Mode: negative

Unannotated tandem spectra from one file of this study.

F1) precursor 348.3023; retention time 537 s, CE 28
348.3020:100

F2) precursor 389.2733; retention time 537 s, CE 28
389.3113:100

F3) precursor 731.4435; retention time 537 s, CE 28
58.0289:6
97.0398:4
98.0237:5
110.0238:13
115.0504:16
167.0455:32
169.0612:5
184.0721:7
209.1290:28
220.1087:4
234.1607:6
241.1554:17
261.1242:7
278.1509:41
279.1540:6
377.1831:8
409.2094:100
410.2126:20

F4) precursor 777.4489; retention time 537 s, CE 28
58.0290:4
61.9874:9
98.0241:4
110.0238:8
115.0504:13
167.0455:25
169.0607:4
184.0721:4
209.1291:17
220.1084:3
241.1556:12
261.1243:5
278.1508:28
279.1536:3
377.1837:5
409.2096:100
410.2128:18

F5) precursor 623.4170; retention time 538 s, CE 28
623.4171:100

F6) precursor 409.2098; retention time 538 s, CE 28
99.0441:21
110.0239:31
115.0504:34
130.0865:43
167.0454:60
209.1291:100
241.1552:31
278.1512:69
409.2094:87

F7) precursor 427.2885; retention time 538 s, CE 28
129.0548:55
339.2691:100
383.2590:50

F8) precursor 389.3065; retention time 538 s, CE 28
282.2443:5
345.2806:10
359.2958:31
360.2997:8
389.3083:100

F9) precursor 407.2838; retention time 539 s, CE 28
93.0004:47
134.0034:61
167.0457:69
209.1292:100
241.1552:42
278.1506:74

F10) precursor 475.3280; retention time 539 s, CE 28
61.9874:81
135.0303:100
283.2636:34
338.3064:28
385.2966:48
427.3535:46
475.3269:33

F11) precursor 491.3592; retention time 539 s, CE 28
61.9875:100
91.0391:12
491.3622:13

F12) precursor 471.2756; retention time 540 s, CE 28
61.9874:11
112.0395:10
119.0493:9
207.0293:16
239.1836:8
247.1084:8
347.2707:9
469.2587:11
469.3264:8
471.2740:100
